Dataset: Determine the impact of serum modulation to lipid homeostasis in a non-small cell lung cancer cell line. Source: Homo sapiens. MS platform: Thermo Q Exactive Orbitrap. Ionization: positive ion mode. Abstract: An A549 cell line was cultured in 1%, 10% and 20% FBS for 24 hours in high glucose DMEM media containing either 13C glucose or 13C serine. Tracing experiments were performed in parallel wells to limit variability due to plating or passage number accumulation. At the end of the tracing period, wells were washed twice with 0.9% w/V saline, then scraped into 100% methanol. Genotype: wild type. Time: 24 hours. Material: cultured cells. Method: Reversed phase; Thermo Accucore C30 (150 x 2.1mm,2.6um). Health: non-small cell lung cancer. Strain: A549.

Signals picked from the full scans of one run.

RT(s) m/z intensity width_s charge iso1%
1123 777.583 2.4e6 6 - -
1123 794.568 2.2e6 11 - -
1123 815.624 1.4e7 25 1 47
1123 738.543 3.4e6 7 1 51
1123 779.590 3.2e6 6 - -
1123 741.553 2.3e6 6 1 40
1123 758.604 1.4e6 15 - -
1123 785.610 1.2e6 7 - -
1125 829.647 1.1e7 9 1 50
1125 797.579 1.2e6 11 1 47
1126 790.559 1.5e6 14 1 59
1127 733.622 2.5e6 10 1 50
1129 575.540 4.3e6 5 1 30
1129 768.590 1.6e6 8 - -
1129 580.495 1.2e6 6 1 34
1131 537.535 3.2e6 9 1 31
1131 1294.363 1.6e6 6 - -
1132 779.617 3.2e6 10 1 47
1132 818.605 2.6e6 9 1 52
1133 752.560 3.3e6 9 1 42
1133 755.570 2.0e6 9 1 46
1133 1295.363 1.9e6 6 1 109
1133 726.544 5.2e6 6 1 39
1134 729.554 1.9e6 6 1 37
1134 759.623 1.2e6 8 - -
1134 532.439 5.5e6 9 1 31
1134 751.596 3.9e6 10 1 44
1134 515.413 2.3e6 9 1 31
1134 782.627 1.7e6 13 - -
1134 781.624 1.5e6 12 - -
1134 761.628 1.3e6 6 1 48
1135 783.630 2.7e6 11 - -
1136 774.601 2.9e7 12 1 48
1136 777.611 2.8e7 12 1 48
1136 800.616 1.1e7 11 1 62
1136 803.626 1.0e7 11 1 45
1136 776.559 8.2e6 6 1 43
1136 785.637 3.7e6 11 1 62
1136 789.648 2.6e6 11 1 39
1136 821.645 1.2e6 10 1 77
1137 784.633 2.3e6 11 - -
1137 825.659 1.8e6 10 1 64
1137 823.653 1.6e6 10 1 74
1137 732.621 1.4e6 8 - -
1138 758.222 4.6e7 7 1 73
1138 779.629 4.2e7 9 1 37
1138 718.575 2.0e7 11 1 44
1138 812.616 1.9e7 11 - -
1138 726.601 4.6e6 9 1 49
1138 841.641 2.9e6 11 1 60
1138 724.595 2.9e6 9 1 60
1138 722.588 2.1e6 9 1 47
1138 721.584 1.9e6 7 - -
1138 791.655 1.3e6 11 1 36
1138 796.582 1.3e6 13 - -
1138 799.592 1.3e6 12 - -
1138 838.631 3.5e6 11 - -
1138 730.615 3.3e6 9 - -
1138 766.572 2.2e6 10 - -
1138 840.638 1.5e6 11 - -
1140 744.591 6.1e7 12 1 48
1141 770.606 1.9e7 12 1 44
1141 773.616 1.9e6 6 - -
1141 589.566 1.2e6 5 1 36
1141 737.586 4.9e6 6 1 40
1141 732.554 3.6e6 7 - -
1142 735.564 1.9e6 7 1 40
1142 860.295 9.1e6 4 1 28
1142 877.322 8.6e6 5 1 26
1142 770.571 2.6e6 9 - -
1143 733.558 1.6e6 8 1 26
1144 705.553 9.1e6 7 1 38
1144 724.526 2.3e6 6 1 40
1144 713.580 1.8e6 7 1 56
1144 711.573 1.5e6 7 1 63
1145 702.543 3.0e7 7 1 45
1145 794.605 1.2e7 11 1 47
1145 821.624 1.3e6 15 - -
1145 728.560 8.9e6 7 1 41
1145 731.570 2.7e6 7 1 35
1146 820.621 2.5e6 15 - -
1147 729.621 3.1e6 10 - -
1148 720.590 1.7e7 11 1 40
1148 723.600 6.3e6 11 1 43
1148 727.614 1.5e6 10 - -
1148 746.606 8.6e7 13 1 48
1148 749.616 3.2e7 13 1 41
1148 757.642 8.1e6 13 1 46
1148 755.635 6.1e6 13 1 61
1148 761.655 4.6e6 13 1 35
1148 731.628 4.2e6 11 1 57
1148 753.628 3.9e6 13 1 72
1148 735.641 3.2e6 11 1 41
1148 522.597 3.1e6 6 1 38
1148 739.655 1.7e6 12 1 46
1148 743.669 1.4e6 13 1 37
1149 752.559 5.0e7 6 1 49
1149 755.569 2.5e7 6 1 42
1149 773.624 1.3e7 11 - -
1149 775.631 6.2e6 11 - -
1149 774.540 3.2e6 7 1 46
1149 587.535 1.3e6 7 1 41
1149 777.549 1.5e6 7 1 40
1150 772.621 2.4e7 12 - -
1150 774.627 3.6e6 10 - -
1150 776.634 2.5e6 10 - -
1150 778.574 1.6e6 9 1 40
1151 1369.382 1.8e6 5 1 98
1151 781.584 1.2e6 10 1 39
1152 768.588 2.6e6 13 1 45
1152 613.550 1.5e6 6 1 47
1152 1368.381 1.3e6 6 - -
1155 796.621 8.4e6 10 1 45
1155 796.585 1.2e6 6 1 46
1156 599.610 3.9e6 5 1 35
1156 799.632 3.5e6 9 1 40
1156 581.599 1.9e6 5 1 35
1157 770.570 7.0e6 6 1 47
1157 794.708 6.4e6 7 1 42
1157 785.654 4.8e6 7 1 49
1159 770.626 4.4e6 9 - -
1159 783.672 3.8e6 9 1 46
1159 789.689 1.8e6 10 1 34
1160 814.630 3.0e7 10 1 51
1160 817.640 2.2e7 10 1 48
1160 765.610 1.9e7 10 1 47
1160 762.600 1.7e7 9 - -
1160 775.644 1.2e7 9 1 52
1160 773.637 9.9e6 9 1 70
1160 771.630 7.7e6 9 1 35
1160 779.658 7.0e6 9 1 40
1160 769.624 4.7e6 8 - -
1160 787.685 2.9e6 9 - -
1160 822.635 1.9e6 13 - -
1160 836.612 1.4e6 8 1 49
1160 829.681 1.3e6 15 - -
1160 827.674 1.3e6 15 - -
1161 815.704 1.2e6 11 - -
1161 810.688 1.5e6 11 - -
1162 568.296 9.0e7 1118 1 29
1162 640.317 5.4e6 985 - -
1162 810.597 4.8e6 13 1 49
1162 759.637 2.4e6 10 1 46
1162 816.422 2.1e6 1050 - -
1162 788.617 1.4e8 11 1 51
1162 791.626 1.1e8 11 1 48
1162 801.658 2.9e7 12 1 61
1162 799.651 2.6e7 12 1 80
1162 798.648 1.9e7 11 - -
1162 797.645 1.8e7 12 - -
1162 805.671 1.6e7 11 1 37
1162 796.641 1.5e7 11 - -
1162 813.606 3.4e6 11 1 44
1162 811.690 1.7e6 11 - -
1162 813.698 1.5e6 11 1 52
1162 775.596 1.5e6 6 1 47
1162 823.639 1.5e6 13 1 50
1163 809.684 2.9e6 11 - -
1163 772.585 2.0e6 8 1 49
1165 811.668 1.4e7 10 1 51
1165 758.607 4.8e6 9 - -
1165 756.602 2.3e6 6 - -
1165 815.680 2.0e6 10 1 42
1165 746.570 4.4e7 6 1 46
1165 749.579 2.0e7 6 1 45
1165 759.611 4.1e6 7 1 57
1165 757.606 3.1e6 6 - -
1165 605.550 2.6e6 6 1 41
1165 755.599 2.5e6 6 - -
1165 754.595 2.0e6 7 - -
1165 763.626 1.6e6 7 1 37
1166 768.551 2.8e6 7 1 48
1168 832.240 3.4e7 7 1 78
1168 754.574 3.2e6 7 1 46
1168 716.558 1.3e6 7 1 42
1168 840.647 1.2e6 16 - -
1174 568.534 1.4e6 5 1 34
1175 603.572 8.9e6 5 1 37
1175 608.528 3.8e6 6 1 36
1182 565.569 8.1e6 8 1 39
1182 754.576 1.6e6 6 1 44
1182 799.670 3.7e6 9 1 40
1190 906.261 2.4e7 6 1 88
1191 730.575 9.2e6 7 1 44
1191 733.585 2.8e6 6 1 37
1191 802.633 1.4e6 12 1 43
1193 660.559 3.2e6 5 1 36
1194 655.604 9.8e6 5 1 43
1195 772.622 1.2e7 16 1 48
1195 599.584 1.5e6 6 1 44
1195 601.591 1.4e6 5 1 38
1195 597.578 1.2e6 6 1 49
1196 615.567 6.5e6 6 1 39
1196 625.600 3.7e6 6 1 41
1196 612.557 3.3e6 6 1 38
1196 623.593 3.2e6 6 1 51
1196 627.607 3.1e6 6 1 32
1196 342.299 2.5e6 6 1 19
1196 621.587 2.0e6 6 - -
1196 620.522 1.8e6 6 1 36
1196 638.574 1.7e6 6 1 34
1196 316.284 1.6e6 6 1 17
1196 622.590 1.4e6 6 - -
1196 641.582 4.3e6 6 1 38
1200 627.641 8.2e6 5 1 43
1200 609.631 3.5e6 5 1 41
1200 649.623 2.5e6 5 1 37
1202 822.739 7.8e6 9 1 44
1202 748.621 4.1e6 12 1 39
1202 822.715 2.1e6 8 - -
1202 751.631 2.1e6 11 1 39
1203 813.685 9.2e7 10 1 54
1203 817.697 1.3e7 9 1 42
1203 774.636 1.2e7 12 1 46
1203 823.717 4.9e6 9 1 44
1203 777.647 3.9e6 12 1 39
1203 827.730 3.0e6 9 1 43
1204 835.665 7.6e6 10 1 49
1204 821.710 5.1e6 8 - -
1205 681.618 4.1e6 5 1 37
1207 548.504 2.6e6 7 1 36
1209 842.663 1.8e6 14 1 49
1210 980.279 1.8e7 6 1 97
1210 845.673 1.3e6 13 1 76
1211 790.679 2.0e6 9 - -
1211 809.651 1.6e6 9 1 48
1211 818.654 1.2e6 15 - -
1212 787.669 2.3e7 11 1 50
1212 816.648 2.9e6 14 1 42
1212 791.682 2.1e6 11 1 37
1212 819.658 1.8e6 13 1 60
1218 631.604 1.2e7 6 1 41
1218 636.559 5.1e6 6 1 36
1218 596.566 1.9e6 5 1 36
1221 816.703 4.8e6 9 - -
1227 593.598 7.7e6 7 1 41
1228 1054.299 1.3e7 6 1 106
1230 789.685 2.8e6 9 1 39
1233 508.546 2.0e6 5 1 33
1236 831.696 2.5e6 9 1 44
1237 801.686 4.8e6 11 1 45
1238 828.694 4.8e6 5 1 45
1238 834.713 2.5e6 5 1 48
1239 643.598 2.8e6 6 1 36
1239 614.572 1.6e6 7 1 39
1239 617.582 1.3e6 5 1 34
1239 627.616 1.2e6 5 1 40
1241 655.673 1.3e7 6 1 45
1241 637.663 5.0e6 6 1 41
1241 677.655 3.6e6 6 1 41
1242 648.629 2.0e6 5 1 46
1244 1128.318 1.1e7 6 1 109
1251 841.716 2.4e6 12 1 45
1256 873.704 1.2e6 12 1 75
1256 819.714 5.6e6 10 1 40
1256 827.740 2.8e6 10 1 45
1256 837.681 2.5e6 10 1 50
1257 815.701 3.6e7 11 1 54
1257 823.726 2.7e6 9 1 42
1257 831.753 1.7e6 9 1 40
1258 1202.336 1.1e7 5 1 118
1259 509.475 1.2e6 86 1 30
1271 1276.355 7.8e6 5 1 127
1272 536.577 1.7e6 6 1 36
1277 565.605 2.8e6 5 1 34
1278 642.603 1.4e6 6 1 37
1283 1351.374 8.1e6 5 1 116
1283 1350.374 5.8e6 5 - -
1287 650.645 1.8e6 5 1 44
1293 699.596 2.8e7 6 1 47
1293 721.577 4.8e6 6 1 44
1311 584.561 1.7e6 6 1 36
1319 882.734 1.9e6 5 1 62
1330 731.692 9.4e6 5 1 48
1331 757.707 1.8e7 6 1 51
1331 762.662 2.3e6 5 1 45
1349 997.796 2.7e6 5 1 58
1351 971.780 1.5e6 5 1 63
1363 999.811 1.5e6 6 1 70
1365 973.795 1.2e6 8 1 64
1366 785.738 2.3e7 6 1 50
1366 790.693 2.8e6 6 1 47
1367 923.780 4.9e6 9 1 57
1367 905.791 1.8e6 8 1 59
1367 920.769 1.6e6 9 1 66
1368 903.785 1.4e6 8 1 69
1369 880.718 5.0e6 6 1 62
1369 897.764 3.6e6 8 1 58
1369 894.754 1.7e6 8 - -
1383 899.780 1.2e6 9 1 54
1392 925.795 1.2e6 19 - -
1405 951.810 1.3e7 7 1 62
1405 948.800 4.9e6 7 1 64
1407 922.785 7.8e6 6 1 60
1407 933.822 6.4e6 6 1 62
1408 925.795 1.6e7 6 1 64
1408 937.835 4.8e6 6 1 47
1408 931.815 4.5e6 6 1 77
1408 929.808 2.8e6 6 1 85
1409 915.833 1.4e6 6 1 65
1410 813.769 2.7e7 6 1 56
1410 899.780 2.9e6 6 1 62
1410 818.724 2.6e6 7 1 50
1410 907.806 2.3e6 6 1 64
1410 911.819 2.1e6 6 1 57
1410 905.799 1.6e6 6 1 75
1421 953.827 3.6e6 7 1 59
1423 927.811 4.6e6 8 1 57
1423 924.801 2.4e6 8 - -
1423 935.837 1.5e6 8 1 67
1424 901.795 1.4e6 11 1 58
1427 877.795 6.5e6 13 1 52
1427 874.785 2.2e6 16 1 65
1427 857.799 3.1e6 10 - -
1427 865.826 1.9e6 12 - -
1429 851.780 7.1e6 10 1 57
1429 859.806 4.3e6 10 1 57
1429 848.770 4.0e6 12 1 54
1429 863.819 3.1e6 10 1 49
1429 858.803 2.3e6 11 - -
1429 855.792 2.0e6 10 1 83
1429 867.833 1.4e6 11 1 53
1430 837.804 2.8e6 7 1 53
1430 831.784 2.4e6 7 1 72
1430 979.841 1.7e6 8 1 67
1430 829.777 1.5e6 7 - -
1430 830.781 1.4e6 8 - -
1430 833.791 3.1e6 8 1 61
1430 841.817 2.1e6 8 1 56
1431 825.764 2.9e6 7 1 57
1431 822.754 2.1e6 9 1 56
1431 845.831 1.7e6 8 1 51
1432 953.826 3.3e6 7 1 61
1432 950.816 1.7e6 7 1 71
1432 961.852 1.2e6 7 1 69
1432 903.811 1.8e6 10 1 61
1434 796.738 2.3e6 8 1 54
1434 885.822 1.2e6 17 1 62
1445 893.833 1.3e7 6 1 58
1449 865.795 1.6e6 9 1 58
1449 841.801 2.8e7 7 1 55
1449 846.756 2.6e6 6 1 54
1450 919.848 7.8e6 6 1 62
1450 953.827 6.0e6 6 1 60
1450 961.853 1.2e6 8 1 71
1451 950.816 1.8e6 7 1 67
1451 963.860 1.4e6 8 1 65
1452 929.825 2.2e6 8 1 53
1453 937.846 1.6e6 6 1 54
1453 935.839 1.3e6 6 1 65
1454 927.812 2.2e6 6 1 58
1456 867.817 2.0e7 6 1 57
1456 872.772 2.1e6 6 1 50
1468 902.816 5.7e6 7 1 61
1468 905.826 1.3e7 8 1 58
1468 955.841 1.9e6 8 1 68
1468 915.859 1.7e6 14 1 60
1469 913.852 1.5e6 16 1 64
1470 884.766 1.4e6 8 1 58
1470 929.826 1.2e6 10 1 62
1471 879.811 2.2e7 8 1 60
1471 876.801 1.2e7 7 1 58
1471 887.837 1.1e7 7 1 61
1471 891.850 9.0e6 7 1 49
1471 885.830 8.0e6 7 1 73
1471 883.824 5.3e6 7 1 82
1471 895.863 3.1e6 8 1 56
1471 899.876 1.9e6 8 1 58
1473 859.815 6.5e6 7 1 80
1473 871.855 5.5e6 7 1 57
1473 875.868 4.1e6 7 1 49
1473 879.880 1.7e6 7 - -
1473 931.839 1.2e6 11 1 66
1474 863.829 1.0e7 7 1 58
1474 861.822 9.2e6 7 1 66
1474 867.842 6.6e6 7 1 61
1474 850.785 6.4e6 7 1 54
1474 857.809 3.9e6 7 - -
1474 858.812 3.6e6 7 - -
1474 853.795 1.0e7 7 1 62
1477 845.840 1.9e6 6 1 51
1477 841.826 1.6e6 7 1 67
1478 824.770 4.5e6 7 1 57
1478 837.813 1.9e6 7 1 58
1478 849.853 1.7e6 6 1 51
1478 835.807 1.6e6 7 1 63
1478 827.780 1.3e6 7 1 54
1481 688.602 2.5e6 6 1 43
1492 947.880 2.6e6 6 1 57
1493 893.827 1.3e6 8 1 58
1497 714.618 4.3e7 7 1 54
1497 369.351 9.4e6 7 1 30
1497 719.572 5.3e6 7 1 47
1511 933.859 2.1e6 9 1 65
1516 907.843 1.0e7 8 1 60
1516 904.833 3.9e6 7 1 57
1516 917.876 3.8e6 8 1 56
1516 915.869 2.9e6 8 1 67
1516 913.862 2.0e6 9 1 79
1517 921.889 2.1e6 8 1 53
